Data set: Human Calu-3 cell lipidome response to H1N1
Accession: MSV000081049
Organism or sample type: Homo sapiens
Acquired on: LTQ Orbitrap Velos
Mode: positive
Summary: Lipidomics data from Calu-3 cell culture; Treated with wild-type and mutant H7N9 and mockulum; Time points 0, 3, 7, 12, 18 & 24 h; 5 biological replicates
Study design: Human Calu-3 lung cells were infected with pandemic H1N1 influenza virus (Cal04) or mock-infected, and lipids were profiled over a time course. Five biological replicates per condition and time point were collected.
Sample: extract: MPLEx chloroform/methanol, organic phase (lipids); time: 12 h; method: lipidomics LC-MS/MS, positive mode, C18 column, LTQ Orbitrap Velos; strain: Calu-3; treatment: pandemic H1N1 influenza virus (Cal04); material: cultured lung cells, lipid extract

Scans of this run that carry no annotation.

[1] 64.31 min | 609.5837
> 10 %: m/z 313.1712; 367.3000; 591.6069
≤ 10 %: m/z 239.1815; 250.2000; 257.2178; 267.2748; 268.2195; 269.2009; 285.2321; 295.2859; 341.3225; 355.1035; 553.4380; 592.5875

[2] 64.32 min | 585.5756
> 10 %: m/z 259.1739; 261.2143; 346.3820; 398.2271; 455.4617; 459.8605; 487.4471; 498.9147; 500.6640; 511.3701; 525.3718; 540.6097; 567.8118; 568.5142; 572.0974; 577.5818; 583.3852
≤ 10 %: m/z 217.1102; 539.7336; 543.4260

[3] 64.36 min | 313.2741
> 10 %: m/z 81.0780; 83.0254; 95.0844; 109.0412; 123.0637; 137.1053; 221.1727; 239.1569; 257.1786
≤ 10 %: m/z 103.0179; 125.0617; 130.9976; 139.1523; 143.1234; 145.0696; 151.0917; 153.0880; 165.1394; 171.1347; 177.1859; 179.1927; 187.1480; 201.0660; 249.2122

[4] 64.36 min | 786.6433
> 10 %: m/z 184.0718; 364.3435; 392.3026; 395.3708; 474.4946; 768.6141
≤ 10 %: m/z 294.2997; 367.4472; 393.3231; 420.4075; 423.5031; 448.3860; 466.4377; 503.1878; 530.4927; 645.7285; 727.7289; 738.8162; 769.3251

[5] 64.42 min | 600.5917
> 10 %: m/z 137.0656; 145.1213; 148.9787; 164.1814; 175.1728; 183.0702; 203.1971; 221.2687; 228.1139; 233.2742; 235.1759; 245.2115; 250.2650; 263.2769; 264.2693; 265.1982; 272.3385; 301.2527; 319.2941; 320.3126; 321.2343; 380.3682; 455.5092; 509.6198; 527.6143; 541.4800; 544.4977; 545.4986; 583.6938
≤ 10 %: m/z 119.0448; 139.1580; 249.1905; 251.2719; 336.1842; 436.2500; 526.5262

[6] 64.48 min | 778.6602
> 10 %: m/z 184.0166; 184.9997; 654.6797
≤ 10 %: m/z 186.0238; 387.2770; 390.3385; 392.3842; 540.5211; 595.7296; 632.7444; 655.6313; 710.7000; 719.5981; 735.6821; 760.6973

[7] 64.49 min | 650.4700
> 10 %: m/z 387.2289; 442.3040; 443.3046; 444.2927; 593.4368; 594.4299
≤ 10 %: m/z 348.1829; 349.1378; 386.3000; 388.2598; 441.3073; 538.5148; 632.6595

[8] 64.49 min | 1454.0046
> 10 %: m/z 563.3223; 602.5290; 603.6239; 621.4493; 733.9034; 748.7079; 761.6179; 775.6279; 835.6084; 839.5642; 849.5619; 850.7581; 852.7299; 859.6372; 866.4651; 870.5500; 877.6974; 878.7601; 881.6024; 893.6080; 977.3881; 1062.8958; 1112.9897; 1137.9395; 1173.7880; 1356.1912; 1366.1910; 1390.6632; 1395.0063; 1407.1759; 1411.2284; 1415.4934; 1417.8359; 1424.3372; 1435.9855; 1436.8698

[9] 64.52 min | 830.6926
> 10 %: m/z 183.9801; 185.0504; 689.6650
≤ 10 %: m/z 185.9956; 645.7904; 771.6377; 812.7687; 821.2238

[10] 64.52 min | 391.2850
> 10 %: m/z 107.0481; 123.9998; 154.1076; 167.1599; 173.2022; 191.1665; 211.0158; 251.2181; 292.1877; 300.2668; 346.2434; 347.2541; 355.2940; 373.1675; 373.9591; 375.1678

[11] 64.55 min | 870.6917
> 10 %: m/z 184.0240; 546.3101; 588.7014; 747.6420; 814.3995; 815.4823; 843.5220; 844.5122; 852.8328
≤ 10 %: m/z 308.2961; 322.3868; 376.3547; 460.4768; 464.4277; 490.5127; 492.2768; 503.2346; 504.3468; 530.2649; 545.2456; 572.3417; 574.3199; 589.4731; 590.5854; 614.5677; 618.4915; 629.4805; 653.7140; 683.7589; 703.1028; 746.6328; 772.6985; 786.9142; 788.8068; 811.6746; 812.7056

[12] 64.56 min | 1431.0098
> 10 %: m/z 554.2722; 609.7002; 711.3599; 768.6074; 783.9325; 803.6691; 871.6831; 892.7751; 988.1179; 1002.8120; 1003.7070; 1032.7030; 1062.1611; 1073.7607; 1084.7991; 1115.6295; 1165.6908; 1219.8948; 1412.9038
≤ 10 %: m/z 479.5078; 689.3588; 825.0885; 847.7202; 1062.9025; 1077.0227; 1149.5310; 1150.8660; 1236.6332; 1268.9141; 1282.1278; 1290.7083; 1318.8865; 1325.3799; 1367.8785; 1373.0659; 1413.8810

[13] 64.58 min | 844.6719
> 10 %: m/z 184.0003; 376.4232; 404.4428; 505.1437; 593.3662; 785.8326; 826.7267
≤ 10 %: m/z 287.3212; 314.1387; 369.2302; 406.7617; 445.5124; 519.4861; 529.4906; 530.1703; 552.6649; 555.4691; 558.5588; 561.6229; 563.3573; 578.4028; 588.6771; 589.7039; 591.9560; 616.8608; 619.4897; 635.3212; 647.4305; 663.6949; 672.6279; 703.8208; 721.7349; 757.7161; 816.6423; 828.4541

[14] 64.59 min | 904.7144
> 10 %: m/z 183.9649; 464.4050; 492.4085; 520.5621; 709.5541; 710.3887; 844.9104; 845.7220; 904.7063
≤ 10 %: m/z 185.0486; 259.0166; 465.3127; 490.4825; 493.3929; 494.5791; 521.4686; 528.5542; 546.6426; 552.5082; 581.2842; 592.8131; 617.7964; 619.8560; 620.7306; 665.6099; 671.8586; 711.5559; 718.5328; 721.6459; 801.7018; 817.5472; 822.7722; 827.2675; 846.8368; 861.8445; 886.9872

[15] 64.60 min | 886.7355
> 10 %: m/z 184.0326; 351.3640; 461.4391; 502.3924; 504.6150; 553.6473; 559.7429; 563.0740; 587.2601; 601.5602; 603.2346; 604.3924; 606.1134; 629.4246; 630.5081; 645.8727; 703.6940; 708.5603; 709.6301; 744.6312; 754.4216; 763.9956; 799.4797; 800.8981; 814.7411; 826.6708; 827.6309; 843.7477; 852.9030; 856.8336; 859.7373; 867.8171; 868.6941; 869.6328; 874.5759; 882.1522

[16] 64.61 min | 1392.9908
> 10 %: m/z 541.5876; 573.6865; 591.2013; 612.9932; 691.5306; 828.7308; 874.9591; 891.6957; 900.7936; 958.4952; 1024.3706; 1045.9908; 1121.7074; 1223.2125; 1245.0624; 1265.1553; 1337.5186; 1345.7756; 1349.0498; 1349.8577; 1360.6523; 1374.2499; 1375.2034
≤ 10 %: m/z 519.6108; 824.9958; 928.3381; 938.7031; 1060.7782; 1163.8118; 1169.9806

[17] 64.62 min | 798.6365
> 10 %: m/z 738.7068; 739.6471
≤ 10 %: m/z 184.0416; 185.0795; 377.2233; 442.5422; 457.4810; 480.2829; 496.3884; 516.7726; 535.9543; 574.2322; 593.7816; 615.0939; 615.7418; 626.3864; 629.5677; 671.6497; 710.7953; 727.6876; 741.6012; 780.4852; 784.4983

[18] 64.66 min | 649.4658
> 10 %: m/z 348.2779; 386.2348; 387.3387; 388.2518; 442.3322; 443.2831; 444.4419; 593.4981; 594.5331; 630.9935
≤ 10 %: m/z 146.9025; 253.1515; 263.1589; 293.1161; 309.2737; 349.1964; 350.3639; 393.3674; 405.1969; 441.1817; 455.4380; 480.2255; 481.6784; 536.4484; 537.3944; 538.4426; 556.0314; 562.6260; 592.5598; 625.9874; 631.6563

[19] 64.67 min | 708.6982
> 10 %: m/z 184.1066; 409.3995; 411.3849; 437.3578; 439.4674; 454.4092; 463.4109; 467.4630; 519.6021; 547.4921; 549.5981; 563.7543; 565.6465; 603.8128; 632.7538; 650.6437; 663.6436; 664.4645; 667.3086; 690.6912; 691.6678; 692.5900; 693.4810
≤ 10 %: m/z 269.2061; 440.2324; 451.4560; 484.4408; 491.5491; 524.5752; 566.6102; 567.7233; 581.4571; 610.3794; 611.6827; 648.5215; 669.7882

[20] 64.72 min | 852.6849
> 10 %: m/z 184.0959; 793.7040
≤ 10 %: m/z 185.0512; 216.2103; 287.2866; 510.3700; 528.2349; 532.4469; 541.3740; 556.4365; 559.7737; 565.7292; 568.8829; 586.4020; 645.8174; 647.0114; 647.8978; 669.6471; 671.7917; 711.7568; 728.8597; 729.6743; 787.5833; 792.5426; 794.6646; 820.8658; 834.9380; 835.7080; 836.7870; 843.1151

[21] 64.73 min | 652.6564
> 10 %: m/z 297.3132; 634.7294; 635.7288; 636.5299; 652.6650
≤ 10 %: m/z 225.2222; 247.1937; 272.1967; 283.2643; 312.9034; 317.2154; 352.9869; 362.3545; 369.2469; 397.1019; 429.4993; 465.5185; 479.4094; 487.3872; 493.4944; 508.3741; 534.5999; 536.1142; 564.5226; 574.2332; 583.9214; 592.8708; 593.5590; 594.5479; 597.4957; 599.6185; 606.0179; 607.4968; 616.5488; 625.3784; 632.6305

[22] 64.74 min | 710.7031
> 10 %: m/z 146.9820; 264.2663; 292.2992; 311.2943; 654.3210; 655.3090; 694.3519; 695.3469
≤ 10 %: m/z 137.9524; 205.1812; 205.9647; 345.4225; 517.1081

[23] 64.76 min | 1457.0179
> 10 %: m/z 364.3325; 609.3823; 650.6016; 661.7458; 668.3826; 810.6064; 836.4041; 837.7078; 843.4070; 853.8627; 857.2517; 859.8052; 865.4650; 869.4917; 879.4958; 883.5604; 891.8088; 897.6324; 929.7773; 975.5325; 991.7159; 1019.8304; 1039.5602; 1078.0525; 1104.8442; 1173.3030; 1255.1768; 1335.9222; 1371.0945; 1385.7460; 1397.3516; 1413.5759; 1414.7848; 1420.4210; 1439.3530; 1440.2828

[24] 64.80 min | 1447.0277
> 10 %: m/z 549.5195; 572.3383; 573.7228; 576.5624; 717.5474; 752.5675; 825.5325; 827.4794; 828.5239; 843.4904; 844.5288; 845.4623; 853.4971; 854.4965; 871.2897; 872.5288; 880.5319; 897.5098; 898.5571; 899.5897; 1309.7404; 1371.2025; 1403.1462; 1429.2875
≤ 10 %: m/z 575.7720; 744.6420; 826.6691; 846.7668; 847.4388; 851.4496; 855.7656; 900.5822; 1166.6979; 1327.4440; 1369.5365; 1429.9614

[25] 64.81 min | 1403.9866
> 10 %: m/z 421.3525; 549.6963; 550.9185; 575.6708; 580.3494; 763.6113; 770.6914; 814.6528; 830.6959; 906.8668; 1053.4175; 1308.6025; 1327.2694; 1329.9071; 1343.5933; 1385.2631; 1386.3188
≤ 10 %: m/z 537.6149; 576.4154; 603.7290; 660.5814; 753.6318; 798.4542; 864.9203; 1280.6367; 1285.6837; 1371.1655

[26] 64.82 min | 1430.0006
> 10 %: m/z 556.1353; 576.5903; 615.1715; 615.8445; 621.6057; 684.5609; 729.6716; 794.8042; 796.7739; 836.4960; 837.3463; 849.7858; 852.6105; 853.5795; 854.5380; 857.4716; 867.3722; 880.8635; 881.4703; 900.9331; 971.8466; 1004.0564; 1052.1025; 1116.4891; 1130.6901; 1174.4933; 1302.2588; 1313.9435; 1356.3953; 1370.3942; 1372.5101; 1381.1636; 1394.4847; 1411.4755; 1412.2421; 1418.2845

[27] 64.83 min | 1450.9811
> 10 %: m/z 256.9586; 274.9692; 575.5034; 576.5067; 601.5196; 602.5226
≤ 10 %: m/z 93.0704; 95.0857; 97.1012; 109.1014; 111.1169; 121.1014; 123.1170; 135.1170; 149.1323; 176.9923; 195.0026; 237.2213; 247.2422; 263.2374; 265.2521; 266.2565; 275.9720; 573.4899; 574.4946; 585.2205; 603.5324; 604.5354; 850.4662; 1297.9504; 1298.9113

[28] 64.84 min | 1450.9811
> 10 %: m/z 575.5167; 576.5375; 601.5427; 602.5807; 847.5234; 849.4987; 850.4812; 875.5095; 876.5043; 877.5063
≤ 10 %: m/z 573.5374; 574.7781; 603.6021; 604.6385; 831.5739; 832.6418; 848.6302; 857.4752; 858.5085; 878.4832

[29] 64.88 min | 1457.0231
> 10 %: m/z 565.3386; 602.6355; 774.4678; 794.4622; 802.7024; 817.5995; 853.4529; 873.5262; 879.7129; 880.5000; 882.5814; 1068.7566; 1088.8304; 1093.8899; 1124.5973; 1155.0895; 1171.2844; 1180.2794; 1217.2412; 1273.9835; 1283.9963; 1358.3002; 1372.6694; 1397.4421; 1413.4414; 1422.4684; 1424.2434; 1426.1727; 1438.3518; 1439.2629
≤ 10 %: m/z 685.2460; 769.6487; 1412.4065; 1420.2649

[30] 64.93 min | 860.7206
> 10 %: m/z 184.0386; 474.4313; 476.5061; 675.6910; 719.7186; 800.4498; 801.6791; 817.6219; 818.6956; 842.8635; 843.6696
≤ 10 %: m/z 185.0298; 385.3141; 387.3403; 398.2464; 492.3852; 493.5508; 522.4922; 538.4587; 548.3817; 574.5385; 575.6511; 577.4507; 578.4808; 635.9723; 677.8063; 697.6062; 722.5522; 736.6953; 737.8910; 762.7510; 773.2051; 773.8552; 784.2051; 852.6573; 856.6899
